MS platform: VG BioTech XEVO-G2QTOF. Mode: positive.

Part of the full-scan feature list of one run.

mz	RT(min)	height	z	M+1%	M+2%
111.521	8.99	5.8e2	-	-	-
111.519	9.00	5.4e2	-	-	-
184.986	9.06	7.6e2	-	-	-
90.507	9.06	7.2e2	-	-	-
478.290	9.07	5.9e2	-	-	-
111.521	9.09	6.0e2	-	-	-
520.350	9.09	6.5e2	-	-	-
478.296	9.09	5.5e2	-	-	-
139.988	9.11	7.1e2	-	-	-
521.352	9.12	6.0e2	-	-	-
520.354	9.14	1.2e3	-	-	-
90.507	9.17	7.2e2	-	-	-
353.271	9.18	8.9e2	-	-	-
184.987	9.18	6.0e2	-	-	-
353.266	9.20	6.5e2	-	-	-
139.988	9.21	6.4e2	-	-	-
184.985	9.25	7.2e2	1	14	-
90.506	9.30	7.1e2	-	-	-
184.985	9.30	7.8e2	-	-	-
184.987	9.33	9.2e2	-	-	-
184.990	9.35	7.6e2	-	-	-
111.524	9.40	5.8e2	-	-	-
90.508	9.40	5.4e2	-	-	-
184.986	9.45	8.9e2	-	-	-
139.988	9.45	6.9e2	-	-	-
184.982	9.47	7.4e2	-	-	-
90.505	9.51	5.8e2	-	-	-
142.123	9.52	5.6e2	1	8	-
184.986	9.54	9.2e2	-	-	-
90.505	9.55	7.4e2	-	-	-
111.520	9.55	6.7e2	-	-	-
90.508	9.57	7.0e2	-	-	-
139.988	9.66	7.2e2	-	-	-
90.505	9.71	6.3e2	-	-	-
184.986	9.73	9.3e2	-	-	-
139.988	9.75	7.1e2	-	-	-
111.521	9.75	6.3e2	-	-	-
90.507	9.79	5.7e2	-	-	-
184.984	9.82	8.7e2	-	-	-
139.988	9.90	6.9e2	-	-	-
111.521	9.91	7.9e2	-	-	-
90.505	9.91	7.1e2	-	-	-
139.987	9.98	8.7e2	-	-	-
111.520	10.01	6.5e2	-	-	-
90.505	10.04	6.8e2	-	-	-
184.986	10.10	1.1e3	-	-	-
149.023	10.11	1.4e3	1	18	-
184.987	10.22	7.7e2	-	-	-
184.985	10.23	8.4e2	-	-	-
283.265	10.28	7.6e2	-	-	-
184.985	10.30	1.1e3	-	-	-
142.123	10.31	6.1e2	-	-	-
283.265	10.32	7.1e2	-	-	-
283.264	10.36	9.1e2	-	-	-
283.261	10.38	7.0e2	-	-	-
111.523	10.42	7.3e2	-	-	-
90.508	10.44	5.5e2	-	-	-
283.261	10.47	7.1e2	-	-	-
90.506	10.47	7.9e2	-	-	-
111.523	10.49	6.2e2	-	-	-
223.988	10.49	5.8e2	1	21	-
283.265	10.50	9.1e2	-	-	-
90.506	10.54	6.6e2	-	-	-
283.260	10.56	6.3e2	-	-	-
184.985	10.59	1.1e3	-	-	-
283.267	10.59	7.6e2	-	-	-
90.505	10.60	7.2e2	-	-	-
223.990	10.60	5.4e2	-	-	-
111.521	10.62	9.3e2	-	-	-
223.986	10.62	6.5e2	-	-	-
186.981	10.67	5.7e2	-	-	-
139.984	10.70	5.6e2	-	-	-
186.980	10.72	5.4e2	-	-	-
111.521	10.73	9.4e2	-	-	-
186.982	10.73	6.4e2	-	-	-
184.986	10.73	1.3e3	-	-	-
90.506	10.74	7.9e2	-	-	-
184.985	10.75	9.5e2	-	-	-
283.265	10.76	5.9e2	1	29	-
283.261	10.78	6.4e2	1	25	-
267.269	10.80	7.0e2	1	21	-
283.266	10.82	1.2e3	-	-	-
224.168	10.85	6.3e2	-	-	-
607.266	10.86	1.3e3	-	-	-
263.234	10.86	7.5e2	-	-	-
607.256	10.86	1.6e3	-	-	-
280.265	10.87	1.5e3	-	-	-
112.018	10.87	7.5e2	-	-	-
263.237	10.87	7.9e2	-	-	-
281.257	10.87	5.5e2	-	-	-
607.244	10.87	7.0e2	-	-	-
281.242	10.87	5.6e2	-	-	-
268.269	10.88	9.8e2	-	-	-
268.272	10.89	1.2e3	-	-	-
281.249	10.89	1.1e3	-	-	-
190.955	10.89	1.2e3	-	-	-
284.272	10.90	5.5e2	-	-	-
607.245	10.90	6.3e2	-	-	-
297.244	10.90	6.7e2	-	-	-
249.257	10.91	8.3e2	-	-	-
268.282	10.93	7.5e2	-	-	-
377.329	10.93	1.1e3	-	-	-
110.020	10.93	1.1e3	-	-	-
352.323	10.93	5.7e2	-	-	-
171.148	10.93	6.6e2	-	-	-
281.250	10.94	1.2e3	-	-	-
297.239	10.94	7.1e2	-	-	-
459.312	10.94	6.0e2	-	-	-
249.258	10.95	7.5e2	-	-	-
171.151	10.95	6.6e2	-	-	-
526.428	10.95	5.5e2	-	-	-
377.327	10.96	9.4e2	-	-	-
153.133	10.96	7.3e2	-	-	-
438.377	10.96	6.0e2	1	23	-
149.023	10.97	1.0e3	-	-	-
281.248	10.97	1.6e3	-	-	-
333.301	10.98	5.5e2	-	-	-
338.344	10.99	6.0e2	-	-	-
281.257	10.99	6.6e2	-	-	-
153.133	10.99	6.0e2	-	-	-
279.235	11.00	5.8e2	-	-	-
284.261	11.00	7.0e2	-	-	-
124.088	11.01	5.6e2	-	-	-
225.171	11.02	6.2e2	-	-	-
356.349	11.03	8.6e2	1	14	-
284.271	11.04	6.0e2	-	-	-
315.253	11.04	6.5e2	-	-	-
609.267	11.07	5.8e2	-	-	-
622.269	11.07	8.4e2	-	-	-
257.268	11.08	9.4e2	-	-	-
257.272	11.08	7.7e2	-	-	-
85.076	11.09	1.6e3	1	7	-
171.149	11.09	1.0e3	-	-	-
144.982	11.10	1.7e3	-	-	-
660.225	11.10	7.8e2	-	-	-
1240.531	11.10	9.2e2	-	-	-
624.271	11.10	7.3e2	-	-	-
1242.573	11.10	1.0e3	-	-	-
660.235	11.11	8.9e2	-	-	-
1243.515	11.11	8.1e2	1	48	-
624.292	11.11	6.3e2	-	-	-
624.282	11.11	8.2e2	-	-	-
659.229	11.11	1.8e3	-	-	-
265.251	11.11	8.8e2	-	-	-
267.273	11.11	7.0e2	-	-	-
225.169	11.11	6.0e2	-	-	-
1241.568	11.12	8.9e2	-	-	-
338.341	11.13	7.5e2	-	-	-
281.246	11.13	6.9e2	-	-	-
225.168	11.14	7.9e2	-	-	-
622.262	11.15	1.9e3	-	-	-
283.261	11.15	7.7e2	-	-	-
235.183	11.15	5.7e2	-	-	-
226.182	11.15	5.5e2	-	-	-
623.305	11.15	8.6e2	-	-	-
283.274	11.15	1.2e3	-	-	-
146.980	11.16	9.2e2	-	-	-
338.341	11.16	5.8e2	-	-	-
591.260	11.17	1.4e3	-	-	-
625.268	11.17	8.4e2	-	-	-
625.259	11.17	8.4e2	-	-	-
641.276	11.17	5.8e2	-	-	-
338.344	11.17	5.7e2	-	-	-
607.257	11.17	5.6e2	-	-	-
638.267	11.18	7.1e2	-	-	-
1185.547	11.18	1.4e3	1	74	29
591.257	11.18	1.6e3	-	-	-
1186.570	11.18	7.3e2	1	48	-
632.243	11.18	6.5e2	-	-	-
638.285	11.18	5.7e2	-	-	-
641.264	11.19	1.1e3	-	-	-
1185.527	11.19	9.2e2	-	-	-
631.235	11.19	1.6e3	-	-	-
596.285	11.19	1.3e3	-	-	-
632.230	11.19	5.9e2	1	44	-
225.166	11.20	8.2e2	-	-	-
225.167	11.22	7.1e2	-	-	-
153.138	11.23	6.9e2	-	-	-
338.340	11.23	6.2e2	-	-	-
621.275	11.24	7.0e2	-	-	-
225.170	11.24	7.3e2	-	-	-
111.020	11.26	5.8e2	-	-	-
171.149	11.27	7.9e2	-	-	-
130.160	11.27	5.7e2	-	-	-
592.264	11.27	5.7e2	-	-	-
143.126	11.29	6.7e2	-	-	-
236.144	11.29	5.5e2	-	-	-
384.347	11.29	1.6e3	-	-	-
339.344	11.30	9.9e2	-	-	-
422.304	11.31	1.5e3	-	-	-
593.272	11.31	1.0e3	-	-	-
104.107	11.31	9.6e2	-	-	-
143.124	11.32	6.5e2	-	-	-
422.312	11.34	7.8e2	-	-	-
153.137	11.34	5.7e2	1	12	-
143.127	11.34	6.8e2	-	-	-
146.980	11.35	6.2e2	-	-	-
153.139	11.35	7.2e2	-	-	-
171.150	11.36	6.5e2	-	-	-
128.107	11.37	1.8e3	1	11	-
593.275	11.37	7.5e2	-	-	-
225.169	11.38	8.0e2	-	-	-
639.280	11.39	6.7e2	1	29	19
1213.562	11.40	1.1e3	-	-	-
1213.581	11.41	1.1e3	1	81	-
655.281	11.41	1.2e3	-	-	-
651.281	11.41	6.0e2	-	-	-
647.249	11.41	8.7e2	-	-	-
655.274	11.41	7.8e2	-	-	-
610.315	11.42	5.8e2	-	-	-
646.273	11.42	7.2e2	-	-	-
245.115	11.46	6.3e2	-	-	-
338.341	11.46	9.2e2	-	-	-
645.243	11.46	7.0e2	-	-	-
284.295	11.47	1.1e3	-	-	-
245.116	11.49	7.4e2	-	-	-
279.159	11.49	7.1e2	-	-	-
149.023	11.49	1.6e3	-	-	-
336.327	11.50	1.4e3	-	-	-
171.149	11.50	7.2e2	-	-	-
430.244	11.50	9.4e2	-	-	-
167.034	11.50	7.1e2	-	-	-
153.138	11.51	6.8e2	-	-	-
236.142	11.51	5.5e2	-	-	-
809.544	11.52	9.0e2	-	-	-
853.564	11.52	1.1e3	-	-	-
607.288	11.52	8.8e2	-	-	-
392.283	11.53	1.0e3	-	-	-
765.509	11.54	1.3e3	-	-	-
677.450	11.55	1.1e3	-	-	-
897.588	11.55	7.5e2	-	-	-
589.416	11.55	7.2e2	-	-	-
722.489	11.56	5.8e2	-	-	-
809.562	11.56	5.6e2	-	-	-
677.462	11.57	1.6e3	-	-	-
809.538	11.57	1.3e3	1	41	-
765.514	11.57	1.4e3	-	-	-
171.150	11.57	6.2e2	-	-	-
721.488	11.57	1.4e3	-	-	-
854.576	11.57	6.3e2	1	41	-
766.502	11.57	6.4e2	-	-	-
633.435	11.57	1.8e3	-	-	-
853.556	11.58	8.7e2	-	-	-
589.408	11.58	1.3e3	-	-	-
678.466	11.58	6.0e2	-	-	-
634.438	11.58	6.5e2	-	-	-
677.446	11.59	1.0e3	-	-	-
656.523	11.59	5.8e2	-	-	-
677.469	11.59	1.7e3	-	-	-
853.570	11.59	8.9e2	-	-	-
568.476	11.59	5.9e2	1	28	-
128.106	11.60	1.1e3	-	-	-
545.381	11.60	1.3e3	-	-	-
765.521	11.60	9.0e2	-	-	-
457.328	11.61	9.6e2	1	29	15
721.480	11.61	1.1e3	-	-	-
281.293	11.61	6.6e2	-	-	-
289.142	11.61	5.7e2	-	-	-
589.407	11.62	1.2e3	-	-	-
677.449	11.62	1.0e3	-	-	-
245.117	11.62	6.8e2	-	-	-
281.299	11.62	5.6e2	-	-	-
245.114	11.62	6.4e2	-	-	-
153.138	11.62	6.3e2	-	-	-
677.459	11.63	9.3e2	-	-	-
501.358	11.63	8.1e2	-	-	-
413.298	11.64	6.4e2	-	-	-
501.351	11.64	6.8e2	-	-	-
677.472	11.65	8.3e2	-	-	-
721.485	11.65	8.0e2	-	-	-
545.391	11.65	5.5e2	-	-	-
853.572	11.65	6.4e2	-	-	-
809.549	11.66	5.5e2	-	-	-
633.433	11.67	7.0e2	-	-	-
85.076	11.68	1.6e3	-	-	-
130.159	11.70	5.6e2	-	-	-
236.146	11.71	5.6e2	-	-	-
124.087	11.71	7.0e2	-	-	-
349.178	11.72	6.8e2	1	18	-
525.228	11.72	6.2e2	-	-	-
677.457	11.72	5.4e2	-	-	-
457.272	11.72	8.3e2	-	-	-
365.175	11.73	6.0e2	-	-	-
236.143	11.73	5.8e2	-	-	-
419.317	11.73	8.8e2	-	-	-
457.269	11.74	5.6e2	-	-	-
351.193	11.75	6.4e2	1	16	-
289.141	11.75	6.3e2	-	-	-
419.313	11.75	5.5e2	-	-	-
245.113	11.76	7.3e2	-	-	-
245.116	11.76	9.2e2	-	-	-
289.141	11.78	6.9e2	-	-	-
289.143	11.80	6.7e2	-	-	-
637.411	11.80	6.7e2	-	-	-
153.139	11.81	7.2e2	-	-	-
245.116	11.82	9.6e2	1	17	-
335.200	11.84	6.2e2	-	-	-
153.136	11.85	7.5e2	-	-	-
171.149	11.86	7.7e2	-	-	-
289.143	11.89	6.2e2	-	-	-
228.196	11.90	9.6e2	-	-	-
321.317	11.91	7.9e2	-	-	-
351.192	11.91	6.0e2	-	-	-
143.128	11.92	5.4e2	-	-	-
153.137	11.94	6.9e2	-	-	-
837.563	11.97	7.4e2	-	-	-
749.520	11.97	6.8e2	-	-	-
349.176	11.98	5.8e2	-	-	-
837.574	11.99	7.3e2	1	56	-
793.533	11.99	6.3e2	-	-	-
793.555	11.99	6.1e2	-	-	-
171.150	12.00	6.7e2	-	-	-
124.089	12.00	6.1e2	-	-	-
338.344	12.01	9.6e2	1	20	-
705.494	12.01	7.5e2	-	-	-
335.197	12.01	5.6e2	-	-	-
749.520	12.02	6.4e2	-	-	-
289.141	12.02	5.5e2	-	-	-
236.964	12.03	5.6e2	-	-	-
338.343	12.03	8.2e2	-	-	-
837.576	12.03	5.7e2	-	-	-
793.549	12.03	6.4e2	-	-	-
661.467	12.05	6.8e2	1	37	-
338.343	12.07	6.6e2	1	31	-
335.197	12.09	5.5e2	-	-	-
289.139	12.09	5.9e2	-	-	-
427.380	12.10	9.0e2	-	-	-
466.338	12.10	6.2e2	-	-	-
427.378	12.13	1.2e3	-	-	-
171.149	12.14	6.3e2	-	-	-
245.115	12.16	8.1e2	-	-	-
335.194	12.17	5.5e2	-	-	-
465.338	12.21	9.1e2	-	-	-
171.149	12.21	5.6e2	-	-	-
289.140	12.23	5.8e2	-	-	-
153.143	12.24	6.2e2	-	-	-
245.114	12.24	7.4e2	-	-	-
104.107	12.25	7.0e2	-	-	-
349.178	12.25	6.1e2	-	-	-
289.140	12.27	5.6e2	-	-	-
335.199	12.27	5.8e2	-	-	-
153.138	12.27	7.7e2	-	-	-
289.141	12.28	5.7e2	-	-	-
236.963	12.31	6.7e2	-	-	-
130.159	12.31	6.0e2	-	-	-
234.964	12.33	6.7e2	-	-	-
245.115	12.35	8.0e2	-	-	-
124.087	12.35	9.3e2	1	13	-
171.149	12.36	6.5e2	-	-	-
245.114	12.40	6.6e2	-	-	-
349.180	12.40	5.8e2	1	20	-
234.961	12.41	5.6e2	-	-	-
245.116	12.44	7.4e2	-	-	-
558.098	12.46	8.1e2	-	-	-
557.101	12.46	1.3e3	-	-	-
559.089	12.46	7.0e2	-	-	-
104.107	12.46	7.0e2	-	-	-
245.112	12.46	6.1e2	-	-	-
171.148	12.46	6.1e2	-	-	-
557.093	12.46	1.5e3	-	-	-
536.170	12.46	6.5e2	-	-	-
245.116	12.48	6.7e2	-	-	-
128.107	12.50	1.0e3	-	-	-
245.114	12.50	6.9e2	-	-	-
236.960	12.51	6.4e2	-	-	-
234.961	12.52	5.9e2	-	-	-
557.105	12.52	7.3e2	-	-	-
557.096	12.54	8.0e2	-	-	-
124.087	12.54	7.0e2	-	-	-
289.140	12.56	6.2e2	1	14	-
245.113	12.56	7.1e2	1	19	-
146.980	12.56	9.8e2	-	-	-
557.093	12.57	6.4e2	-	-	-
254.154	12.59	5.5e2	-	-	-
130.158	12.59	7.0e2	-	-	-
153.138	12.60	9.9e2	-	-	-
245.115	12.61	7.5e2	1	16	-
171.148	12.62	6.8e2	-	-	-
236.142	12.62	5.4e2	-	-	-
349.179	12.63	6.1e2	-	-	-
236.141	12.63	5.7e2	1	16	-
289.144	12.64	5.6e2	-	-	-
104.107	12.65	1.0e3	-	-	-
153.137	12.65	6.9e2	-	-	-
234.964	12.66	6.6e2	-	-	-
245.117	12.66	7.0e2	-	-	-
153.139	12.66	5.9e2	-	-	-
128.107	12.69	1.9e3	-	-	-
245.115	12.70	7.9e2	-	-	-
349.178	12.70	5.6e2	-	-	-
128.101	12.72	8.4e2	-	-	-
124.086	12.72	9.3e2	-	-	-
143.126	12.72	6.7e2	-	-	-
104.107	12.75	6.4e2	-	-	-
146.980	12.75	6.5e2	-	-	-
143.125	12.76	7.8e2	-	-	-
349.178	12.76	5.7e2	-	-	-
236.962	12.76	5.5e2	-	-	-
124.084	12.77	6.9e2	-	-	-
284.911	12.77	1.4e3	-	-	-
